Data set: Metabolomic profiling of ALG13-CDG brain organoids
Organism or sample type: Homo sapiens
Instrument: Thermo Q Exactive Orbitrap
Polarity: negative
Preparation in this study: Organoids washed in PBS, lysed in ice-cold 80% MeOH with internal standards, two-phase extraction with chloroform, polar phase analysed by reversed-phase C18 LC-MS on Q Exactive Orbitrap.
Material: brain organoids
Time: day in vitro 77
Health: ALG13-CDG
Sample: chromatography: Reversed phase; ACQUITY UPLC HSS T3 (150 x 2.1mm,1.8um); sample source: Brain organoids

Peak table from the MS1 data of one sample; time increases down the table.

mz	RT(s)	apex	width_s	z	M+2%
114.056	431	2.2e6	303	-	-
221.958	431	2.0e6	101	-	-
241.012	431	1.5e6	18	-	-
177.968	431	1.3e6	97	-	-
222.956	431	5.5e5	78	-	-
184.896	431	5.2e5	75	-	-
258.038	432	7.9e5	20	-	-
96.970	432	9.0e6	5	-	-
119.035	435	5.5e6	5	-	-
119.035	437	5.1e6	3	-	-
96.970	438	9.2e6	3	-	-
273.038	441	2.7e6	23	1	-
270.942	441	6.5e5	102	-	-
303.961	443	1.3e6	87	1	-
302.963	444	9.2e5	96	-	-
140.986	445	7.1e5	103	-	-
115.921	446	4.5e6	34	-	-
96.970	448	1.2e7	3	-	-
280.176	448	7.5e5	140	-	-
271.940	449	3.0e6	101	-	-
274.104	452	8.8e5	20	1	-
119.035	454	6.4e6	31	-	-
167.997	456	2.5e6	25	-	-
158.119	461	5.2e6	45	-	-
236.971	461	1.1e7	74	-	-
115.921	461	5.1e6	11	-	-
127.001	461	4.3e6	102	-	-
425.080	461	2.5e6	22	-	-
140.108	461	2.3e6	162	-	-
267.072	461	1.1e6	28	-	-
171.028	461	7.8e5	64	-	-
152.002	461	7.1e5	26	-	-
89.025	462	2.6e6	89	-	-
176.093	462	5.3e5	266	-	-
96.970	464	1.4e7	3	-	-
235.974	470	1.7e7	2	-	-
195.051	470	1.8e6	34	-	-
262.166	470	1.6e6	159	-	-
135.030	471	6.7e6	5	-	-
245.043	471	5.3e6	6	-	-
547.122	471	2.5e6	15	1	3
487.101	471	7.2e5	13	-	-
165.041	471	1.2e6	27	-	-
235.974	473	1.7e7	4	-	-
236.971	474	9.8e6	4	-	-
115.921	474	5.8e6	8	-	-
118.030	474	7.8e5	257	-	-
135.030	475	9.9e6	4	-	-
245.043	475	6.6e6	4	-	-
96.970	476	1.6e7	5	-	-
207.952	477	6.7e5	117	-	-
155.002	477	9.6e6	65	-	-
115.921	477	6.5e6	6	1	-
306.192	478	5.5e5	153	-	-
237.972	478	5.1e5	119	-	-
290.953	479	7.2e5	95	-	-
236.971	480	1.0e7	6	-	-
245.043	480	7.5e6	6	-	-
235.974	481	1.8e7	20	-	-
212.075	481	6.0e6	61	-	-
168.067	481	5.2e5	96	-	-
445.053	484	9.2e6	13	1	2
135.030	484	1.4e7	3	-	-
467.036	484	1.1e6	12	1	-
391.094	485	1.9e6	17	1	-
195.044	485	2.3e6	4	-	-
136.033	486	7.4e5	30	-	-
236.971	488	1.0e7	8	-	-
72.993	488	6.3e5	103	-	-
217.033	488	6.2e5	34	-	-
413.076	488	5.5e5	17	-	-
135.030	489	1.6e7	7	-	-
115.921	489	8.1e6	6	-	-
119.035	489	6.4e6	16	-	-
121.030	492	5.1e6	121	-	-
211.929	492	7.8e5	98	-	-
135.030	493	1.4e7	3	-	-
145.062	494	1.1e6	68	-	-
236.971	495	1.0e7	3	1	-
134.047	495	9.6e5	92	-	-
322.187	496	2.2e6	168	-	-
135.030	496	1.4e7	10	-	-
238.870	496	1.0e6	55	-	-
197.059	496	6.1e5	17	-	-
209.004	497	5.0e5	92	-	-
237.091	499	5.4e5	106	-	-
160.893	500	1.1e6	64	-	-
85.030	502	7.0e5	167	-	-
103.040	503	1.2e7	33	-	-
115.921	503	1.1e7	9	-	-
185.043	503	3.7e6	34	-	-
78.959	503	3.2e6	59	-	-
115.040	503	1.9e6	88	-	-
105.019	503	1.4e6	42	-	-
172.958	503	1.1e6	77	-	-
237.871	503	9.2e5	58	-	-
156.002	503	6.5e5	80	-	-
171.030	503	6.1e5	52	-	-
164.896	503	6.0e5	59	-	-
354.176	503	5.2e5	154	-	-
239.871	504	6.1e5	52	-	-
242.873	504	5.5e5	59	-	-
117.929	505	4.1e6	69	-	-
204.904	505	7.1e5	48	-	-
327.046	506	2.1e6	7	1	-
142.020	506	2.0e6	67	-	-
162.894	506	1.6e6	64	-	-
236.870	506	5.4e5	49	-	-
115.921	507	1.1e7	5	-	-
87.009	507	4.8e6	29	-	-
300.127	507	2.2e6	89	-	-
99.926	507	1.6e6	71	-	-
116.921	507	1.3e6	46	-	-
159.894	507	9.7e5	61	-	-
299.006	507	7.7e5	75	-	-
317.976	508	5.5e6	95	-	-
335.078	508	5.9e5	54	-	-
401.130	508	5.2e5	50	-	-
158.119	508	6.8e6	53	1	-
140.012	508	3.8e6	91	-	-
223.020	508	3.5e6	66	1	-
157.012	508	1.1e6	30	-	-
234.872	508	9.1e5	50	-	-
158.893	508	6.0e5	57	-	-
155.002	509	1.2e7	35	-	-
201.026	509	2.2e6	73	-	-
240.871	509	1.5e6	63	-	-
156.895	509	1.0e6	59	-	-
240.122	509	8.0e5	68	-	-
318.974	510	1.5e6	101	-	-
399.980	510	9.1e5	88	-	-
222.015	510	8.3e5	79	-	-
398.982	510	8.0e5	90	-	-
305.023	510	7.9e5	43	-	-
161.894	510	5.9e5	61	-	-
147.020	510	1.2e6	130	-	-
118.927	510	1.1e6	75	-	-
130.087	510	6.3e5	80	-	-
219.979	510	5.9e5	56	-	-
94.981	511	2.0e6	94	-	-
190.950	511	5.4e5	35	-	-
174.114	512	1.2e6	90	-	-
154.088	512	8.9e5	150	-	-
234.135	512	5.5e5	77	-	-
103.040	513	1.2e7	9	-	-
130.051	513	6.6e5	36	-	-
113.926	513	5.9e5	43	-	-
130.944	513	5.0e6	44	-	-
316.978	513	3.9e6	101	-	-
122.025	513	3.5e6	102	-	-
75.009	513	3.4e6	43	-	-
390.101	513	2.8e6	6	1	-
218.140	513	2.7e6	84	1	-
100.934	513	2.2e6	49	-	-
114.934	513	2.0e6	70	-	-
169.012	513	1.5e6	30	-	-
169.018	513	5.5e5	43	-	-
217.003	514	5.3e6	90	1	-
176.057	514	4.2e6	8	-	-
208.950	514	3.9e6	101	1	-
238.969	514	1.7e6	118	-	-
531.127	514	7.7e5	8	1	-
218.981	514	7.0e5	48	-	-
291.988	514	8.2e5	72	-	-
158.046	514	8.2e5	9	-	-
113.025	514	6.3e5	36	-	-
78.959	515	5.7e6	10	-	-
132.924	515	1.5e6	51	-	-
241.012	515	8.5e5	7	-	-
261.028	515	7.4e5	7	-	-
103.040	516	1.3e7	7	1	-
87.009	516	5.5e6	10	-	-
295.911	516	1.5e6	13	-	-
294.913	516	1.1e6	5	-	-
355.932	516	9.0e5	12	-	-
131.944	516	6.1e5	45	-	-
117.056	516	5.1e5	41	-	-
213.908	517	6.6e6	7	1	-
260.976	517	2.0e6	6	-	-
222.999	517	1.2e6	5	-	-
206.968	517	9.3e5	6	-	-
178.973	517	1.5e7	6	1	1
211.001	517	7.6e6	6	-	-
406.075	517	2.8e6	3	1	-
186.885	517	1.5e6	6	-	-
273.929	517	9.4e5	7	-	-
298.931	517	9.4e5	5	-	-
254.959	517	9.3e5	6	-	-
336.887	517	6.7e5	5	-	-
164.957	517	6.0e5	6	-	-
333.867	517	5.6e5	4	-	-
216.928	518	1.3e7	6	-	-
212.910	518	5.5e6	7	-	-
280.168	518	3.0e6	6	1	-
198.918	518	2.1e6	5	-	-
214.906	518	2.1e6	6	-	-
310.887	518	1.6e6	5	-	-
185.887	518	1.3e6	6	-	-
429.058	518	1.1e6	8	-	-
296.163	518	9.8e5	6	-	-
